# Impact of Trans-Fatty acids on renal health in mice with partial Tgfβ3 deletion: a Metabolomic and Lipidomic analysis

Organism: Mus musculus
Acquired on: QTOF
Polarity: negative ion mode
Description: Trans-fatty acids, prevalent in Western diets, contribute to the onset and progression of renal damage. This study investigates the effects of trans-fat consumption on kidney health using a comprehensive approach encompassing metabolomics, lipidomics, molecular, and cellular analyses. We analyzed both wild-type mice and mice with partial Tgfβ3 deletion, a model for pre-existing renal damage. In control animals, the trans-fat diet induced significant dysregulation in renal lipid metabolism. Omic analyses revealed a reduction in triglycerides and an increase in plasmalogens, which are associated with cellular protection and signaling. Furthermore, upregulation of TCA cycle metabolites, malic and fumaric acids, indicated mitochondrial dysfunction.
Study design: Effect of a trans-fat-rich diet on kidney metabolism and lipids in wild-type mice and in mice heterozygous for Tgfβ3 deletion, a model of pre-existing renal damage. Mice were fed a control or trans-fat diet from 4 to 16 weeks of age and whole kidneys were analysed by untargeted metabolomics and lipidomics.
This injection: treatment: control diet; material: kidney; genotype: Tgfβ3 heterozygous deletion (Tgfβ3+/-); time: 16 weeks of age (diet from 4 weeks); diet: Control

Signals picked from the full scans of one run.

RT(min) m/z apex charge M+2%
14.51 892.539 1.4e3 - -
14.51 977.506 1.2e3 1 -
14.51 725.443 1.0e3 - -
14.53 1044.491 1.0e3 - -
14.53 984.532 9.7e2 - -
14.55 909.520 1.5e3 - -
14.55 1029.520 1.2e3 - -
14.55 941.524 1.1e3 - -
14.56 848.555 4.3e3 - -
14.56 762.564 4.1e3 - -
14.56 831.582 3.2e3 - -
14.56 968.485 1.9e3 1 -
14.56 941.510 9.9e2 - -
14.56 904.537 9.5e2 - -
14.58 955.508 3.8e3 - -
14.58 983.524 1.9e3 - -
14.58 850.491 1.5e3 - -
14.58 781.953 1.0e3 - -
14.60 769.537 2.1e3 - -
14.60 893.551 1.9e3 - -
14.60 976.503 1.9e3 - -
14.60 810.560 1.1e3 - -
14.60 199.900 1.0e3 - -
14.61 988.545 1.8e3 1 -
14.61 1005.522 1.1e3 - -
14.63 916.541 1.4e3 - -
14.63 376.928 9.5e2 - -
14.65 849.558 1.1e3 - -
14.68 964.542 1.8e3 - -
14.68 1014.039 1.7e3 1 -
14.68 226.026 1.3e3 - -
14.68 860.498 1.3e3 - -
14.68 373.956 9.9e2 - -
14.70 810.526 1.8e3 - -
14.70 960.430 1.5e3 - -
14.70 858.520 1.3e3 - -
14.70 265.972 1.2e3 - -
14.70 327.234 9.7e2 - -
14.71 892.440 3.5e3 1 -
14.71 728.523 2.2e3 1 -
14.71 876.477 1.9e3 1 -
14.71 950.477 1.5e3 1 -
14.71 734.500 1.5e3 - -
14.71 928.491 1.3e3 - -
14.71 959.426 1.2e3 - -
14.71 903.588 1.1e3 - -
14.71 944.463 1.1e3 1 -
14.71 880.492 1.0e3 - -
14.71 248.965 9.5e2 - -
14.73 795.545 1.9e3 - -
14.73 793.552 1.1e3 - -
14.73 370.002 9.5e2 - -
14.75 891.436 3.0e3 - -
14.75 846.436 2.5e3 1 -
14.78 820.509 2.5e3 1 -
14.78 922.564 1.2e3 - -
14.78 166.041 9.7e2 - -
14.80 977.534 3.9e3 1 25
14.80 835.559 2.5e3 - -
14.80 902.585 1.5e3 - -
14.80 829.095 1.4e3 - -
14.81 1004.045 1.6e3 2 -
14.81 1045.520 1.1e3 1 -
14.83 920.462 1.1e3 - -
14.85 929.535 1.6e3 - -
14.85 926.482 1.6e3 - -
14.86 868.441 3.9e3 1 -
14.86 867.436 3.2e3 - -
14.88 786.563 1.8e3 1 -
14.88 853.468 1.3e3 1 -
14.90 852.478 1.8e3 - -
14.90 936.432 1.3e3 1 -
14.90 922.543 9.7e2 - -
14.90 159.893 9.7e2 - -
14.91 785.514 1.8e3 - -
14.91 303.233 1.4e3 - -
14.93 884.589 1.1e3 - -
14.95 1014.534 1.9e3 - -
14.96 856.548 1.5e3 - -
14.98 973.557 2.7e3 - -
14.98 956.530 1.3e3 - -
15.00 1013.529 3.0e3 - -
15.00 981.522 2.1e3 - -
15.00 986.491 1.3e3 - -
15.01 890.547 1.1e3 - -
15.01 92.023 9.5e2 - -
15.03 982.519 2.8e3 - -
15.03 700.524 2.1e3 1 -
15.03 1015.515 1.7e3 - -
15.03 1053.460 1.6e3 1 -
15.03 777.606 1.2e3 - -
15.05 1021.522 3.6e3 1 35
15.05 950.504 1.6e3 - -
15.05 1089.508 1.4e3 - -
15.05 1052.460 1.3e3 - -
15.05 1050.503 1.3e3 1 -
15.05 294.181 1.1e3 - -
15.05 1031.477 1.1e3 - -
15.05 176.949 9.5e2 - -
15.06 940.549 4.0e3 - -
15.06 1016.502 1.6e3 1 72
15.08 985.473 2.6e3 - -
15.08 967.538 1.7e3 - -
15.08 1040.539 1.5e3 1 -
15.08 974.557 1.1e3 - -
15.10 801.611 3.3e3 - -
15.10 923.629 2.8e3 1 -
15.10 984.473 2.1e3 - -
15.10 1030.475 1.4e3 - -
15.10 951.506 1.2e3 - -
15.10 204.981 1.1e3 - -
15.11 796.525 2.7e3 - -
15.11 941.552 2.0e3 1 -
15.11 934.529 1.6e3 - -
15.11 751.458 1.3e3 - -
15.11 770.614 9.7e2 - -
15.13 882.606 1.1e3 - -
15.13 950.554 1.0e3 - -
15.15 816.614 1.8e3 1 -
15.18 725.459 1.1e3 - -
15.20 835.573 2.2e3 - -
15.20 831.950 1.5e3 - -
15.20 986.464 1.4e3 - -
15.20 970.484 1.1e3 - -
15.21 917.451 3.1e3 - -
15.21 225.007 1.4e3 - -
15.21 1004.688 1.2e3 1 -
15.21 1002.517 1.1e3 - -
15.23 918.456 3.5e3 1 31
15.23 903.485 1.2e3 - -
15.23 221.024 1.0e3 - -
15.23 872.456 9.9e2 - -
15.25 906.505 9.9e2 - -
15.26 1140.762 2.3e3 1 32
15.26 1009.540 1.3e3 - -
15.26 1186.766 1.1e3 1 -
15.26 678.528 1.0e3 - -
15.26 986.525 9.6e2 - -
15.28 902.490 1.4e3 - -
15.30 1005.544 1.6e3 - -
15.30 709.465 1.2e3 - -
15.30 692.479 1.1e3 - -
15.31 1027.047 1.4e3 1 -
15.31 752.544 1.3e3 - -
15.31 821.638 1.3e3 - -
15.31 270.972 1.2e3 - -
15.31 355.028 9.4e2 - -
15.33 158.979 1.8e3 - -
15.33 125.873 1.7e3 - -
15.33 127.870 1.3e3 - -
15.33 979.129 1.1e3 1 -
15.33 929.559 9.8e2 - -
15.35 884.504 2.6e3 - -
15.35 373.956 1.1e3 - -
15.36 1004.044 3.8e3 2 -
15.36 976.131 2.8e3 1 75
15.36 1027.544 2.1e3 1 -
15.36 893.454 1.4e3 - -
15.38 928.564 1.6e3 - -
15.38 93.909 1.1e3 - -
15.40 894.460 1.9e3 - -
15.40 866.590 1.0e3 - -
15.41 674.512 3.7e3 1 -
15.41 994.500 1.8e3 - -
15.41 952.504 1.5e3 - -
15.41 998.552 1.4e3 - -
15.41 819.622 1.4e3 - -
15.41 920.553 1.1e3 - -
15.43 936.467 4.0e3 1 32
15.43 1004.456 1.6e3 1 -
15.43 1003.449 1.2e3 - -
15.43 74.991 1.1e3 - -
15.45 935.461 3.6e3 - -
15.45 1030.702 2.8e3 1 -
15.45 920.498 1.8e3 1 49
15.45 988.487 1.2e3 1 -
15.46 930.580 3.8e3 1 22
15.46 1008.538 1.7e3 - -
15.46 924.511 1.5e3 - -
15.46 827.625 1.3e3 - -
15.46 150.010 1.1e3 - -
15.46 995.504 9.9e2 - -
15.46 938.531 9.8e2 1 -
15.48 856.515 3.1e3 1 -
15.48 762.547 1.6e3 1 -
15.48 870.557 1.1e3 - -
15.48 940.472 1.1e3 - -
15.48 946.498 9.9e2 - -
15.48 872.495 9.7e2 1 -
15.50 887.466 1.8e3 - -
15.51 1014.559 3.1e3 1 -
15.51 888.468 1.9e3 1 70
15.51 1014.057 1.4e3 1 -
15.51 928.520 1.3e3 - -
15.53 925.509 1.1e3 - -
15.55 880.519 2.2e3 1 -
15.55 981.458 1.6e3 - -
15.55 929.511 1.5e3 1 -
15.55 876.511 1.3e3 1 -
15.55 917.469 1.1e3 - -
